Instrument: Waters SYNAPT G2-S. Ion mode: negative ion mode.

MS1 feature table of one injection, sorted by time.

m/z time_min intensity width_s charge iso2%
815.546 12.11 5.3e2 14 - -
851.562 12.11 5.3e2 19 - -
902.563 12.11 5.0e2 10 - -
866.558 12.11 4.9e2 12 - -
738.504 12.13 4.6e3 9 - -
724.526 12.13 3.6e3 9 1 -
700.527 12.13 3.5e3 11 1 26
780.554 12.13 3.1e3 10 1 14
812.542 12.13 3.1e3 9 1 -
369.337 12.13 2.6e3 8 1 -
776.519 12.13 2.5e3 9 1 40
745.501 12.13 2.4e3 20 - -
707.485 12.13 2.4e3 21 1 -
833.517 12.13 2.4e3 9 1 -
866.459 12.13 2.3e3 10 1 -
922.578 12.13 2.2e3 9 1 25
887.561 12.13 2.0e3 9 1 -
716.566 12.13 2.0e3 7 1 -
869.524 12.13 1.7e3 11 1 -
728.524 12.13 1.4e3 10 1 -
698.512 12.13 1.4e3 9 1 -
761.533 12.13 1.4e3 8 1 -
736.527 12.13 1.4e3 9 1 -
760.516 12.13 1.4e3 9 - -
720.496 12.13 1.4e3 11 - -
719.474 12.13 1.3e3 10 - -
498.262 12.13 1.3e3 11 1 -
795.519 12.13 1.2e3 8 1 -
730.537 12.13 1.2e3 10 1 -
762.573 12.13 1.1e3 8 1 -
876.566 12.13 1.0e3 16 - -
691.492 12.13 1.0e3 19 1 -
805.588 12.13 9.7e2 6 - -
797.532 12.13 9.5e2 10 - -
850.468 12.13 8.9e2 12 1 -
733.536 12.13 8.6e2 10 - -
798.531 12.13 8.5e2 8 - -
805.561 12.13 8.1e2 7 - -
909.549 12.13 7.8e2 20 1 -
872.564 12.13 7.5e2 14 - -
694.476 12.13 7.4e2 20 - -
803.544 12.13 7.4e2 6 - -
890.634 12.13 7.4e2 9 - -
965.427 12.13 7.3e2 13 - -
729.509 12.13 7.2e2 8 - -
452.278 12.13 7.0e2 10 - -
800.535 12.13 6.5e2 9 - -
848.552 12.13 6.1e2 7 - -
895.551 12.13 6.1e2 10 - -
902.549 12.13 5.6e2 11 - -
836.415 12.13 5.3e2 25 - -
849.543 12.13 5.2e2 11 - -
828.505 12.13 5.2e2 12 - -
372.283 12.13 5.1e2 14 - -
478.293 12.14 5.0e3 10 1 -
526.292 12.14 4.4e3 10 1 -
726.541 12.14 3.9e3 10 1 24
786.527 12.14 3.3e3 9 1 -
838.557 12.14 3.0e3 9 1 16
778.572 12.14 2.9e3 11 1 -
874.560 12.14 2.8e3 20 - -
782.496 12.14 2.7e3 9 1 20
480.308 12.14 2.4e3 11 1 -
884.535 12.14 2.4e3 10 - -
810.529 12.14 2.2e3 3 1 -
283.264 12.14 2.0e3 7 1 -
716.521 12.14 1.9e3 11 1 -
730.611 12.14 1.9e3 10 1 52
836.540 12.14 1.6e3 11 - -
746.566 12.14 1.4e3 10 - -
712.492 12.14 1.1e3 9 1 -
729.524 12.14 9.4e2 19 - -
824.542 12.14 8.6e2 23 - -
862.553 12.14 8.3e2 15 1 38
800.615 12.14 8.1e2 10 1 -
791.484 12.14 8.0e2 10 - -
845.587 12.14 7.7e2 19 - -
818.569 12.14 7.0e2 23 - -
309.174 12.14 6.4e2 10 - -
775.506 12.14 6.4e2 22 - -
786.637 12.14 6.3e2 10 - -
869.477 12.14 6.1e2 12 - -
872.554 12.14 6.0e2 11 1 -
695.457 12.14 5.3e2 7 - -
690.512 12.14 5.2e2 12 - -
329.248 12.14 5.0e2 16 - -
758.632 12.14 5.0e2 13 - -
528.309 12.16 4.2e3 10 1 10
808.510 12.16 4.2e3 10 1 -
721.500 12.16 2.9e3 21 1 21
885.545 12.16 2.3e3 10 1 -
476.277 12.16 2.2e3 11 1 -
843.517 12.16 2.1e3 17 1 -
303.233 12.16 2.1e3 11 1 -
656.574 12.16 1.9e3 11 1 48
760.496 12.16 1.5e3 16 1 -
719.524 12.16 1.2e3 18 1 -
860.535 12.16 1.1e3 12 - -
735.513 12.16 1.0e3 18 - -
844.488 12.16 9.5e2 9 1 -
816.549 12.16 7.9e2 8 1 -
730.546 12.16 7.6e2 11 - -
880.568 12.16 6.7e2 6 - -
896.559 12.16 6.6e2 19 1 89
656.318 12.16 5.8e2 10 - -
691.508 12.16 5.7e2 17 - -
872.527 12.16 5.6e2 10 - -
878.557 12.16 5.4e2 21 - -
847.546 12.16 5.3e2 22 - -
744.493 12.16 4.9e2 6 - -
564.402 12.16 4.9e2 8 - -
714.506 12.18 3.1e3 11 1 -
793.500 12.18 1.9e3 10 1 54
760.487 12.18 1.4e3 10 - -
843.465 12.18 7.8e2 12 - -
325.311 12.18 7.8e2 5 - -
677.475 12.18 7.4e2 21 - -
844.567 12.18 7.3e2 7 - -
846.554 12.18 7.1e2 11 - -
808.552 12.18 6.9e2 10 - -
483.274 12.18 6.7e2 6 - -
830.509 12.18 6.2e2 10 1 -
688.491 12.18 6.0e2 13 - -
852.499 12.18 5.9e2 16 - -
812.511 12.18 5.8e2 15 - -
830.672 12.18 5.5e2 17 - -
952.586 12.18 5.5e2 9 - -
492.344 12.18 5.0e2 21 - -
337.205 12.18 5.0e2 11 - -
632.320 12.18 4.9e2 10 - -
789.519 12.19 1.8e3 3 - -
810.522 12.19 1.7e3 12 - -
803.564 12.19 1.1e3 14 - -
830.595 12.19 1.1e3 7 1 -
822.528 12.19 1.1e3 10 - -
757.630 12.19 8.7e2 13 - -
601.411 12.19 7.8e2 4 - -
837.549 12.19 7.0e2 8 - -
600.203 12.19 6.0e2 17 - -
867.464 12.21 9.9e2 10 - -
718.522 12.21 5.8e2 14 - -
479.338 12.23 8.5e2 5 - -
699.496 12.23 6.3e2 15 - -
269.249 12.33 4.7e3 4 - -
333.280 12.33 1.0e3 7 - -
601.412 12.33 8.0e2 4 - -
770.540 12.34 6.6e2 7 1 -
721.489 12.34 6.5e2 8 - -
850.496 12.36 5.5e2 6 1 -
778.568 12.38 3.1e3 11 - -
295.264 12.38 2.7e3 5 1 -
796.562 12.38 9.0e2 12 1 -
423.348 12.39 6.6e2 6 - -
832.486 12.41 1.2e3 7 1 -
780.569 12.41 6.2e2 11 - -
397.332 12.45 7.9e2 7 - -
297.243 12.47 8.4e2 7 - -
266.152 12.47 6.4e2 11 - -
737.493 12.49 1.7e3 14 - -
721.499 12.49 1.5e3 23 - -
763.509 12.49 1.4e3 14 - -
874.558 12.49 1.0e3 11 - -
730.537 12.49 6.6e2 10 - -
797.533 12.49 6.0e2 7 - -
790.536 12.51 2.6e3 11 - -
760.592 12.51 9.6e2 11 1 -
806.595 12.51 7.7e2 8 1 -
719.532 12.51 6.5e2 7 - -
726.547 12.51 6.2e2 10 - -
467.314 12.51 6.0e2 11 - -
796.574 12.51 5.6e2 12 - -
708.489 12.51 5.4e2 11 - -
787.523 12.53 1.1e3 13 - -
728.518 12.53 6.9e2 11 - -
736.491 12.54 3.4e3 12 - -
636.429 12.54 2.9e3 10 1 16
463.288 12.54 8.1e2 35 - -
731.521 12.54 5.4e2 5 - -
770.566 12.56 1.9e3 14 - -
777.558 12.56 8.7e2 23 - -
796.582 12.56 6.8e2 6 - -
717.530 12.56 6.2e2 15 - -
842.455 12.56 5.7e2 9 - -
716.516 12.58 1.8e3 16 - -
834.525 12.58 7.3e2 23 - -
701.533 12.58 6.2e2 14 - -
605.328 12.58 5.3e2 8 - -
341.269 12.59 1.9e3 4 - -
599.500 12.59 8.2e2 13 - -
700.498 12.59 5.9e2 12 - -
787.541 12.59 5.2e2 18 - -
590.489 12.61 9.4e2 9 1 41
601.407 12.61 6.0e2 6 - -
555.518 12.61 5.5e2 12 - -
850.469 12.61 5.1e2 8 - -
808.519 12.63 7.4e2 12 - -
842.465 12.63 7.1e2 18 - -
791.491 12.66 5.9e2 15 - -
789.563 12.66 5.6e2 18 - -
745.543 12.67 5.6e2 10 - -
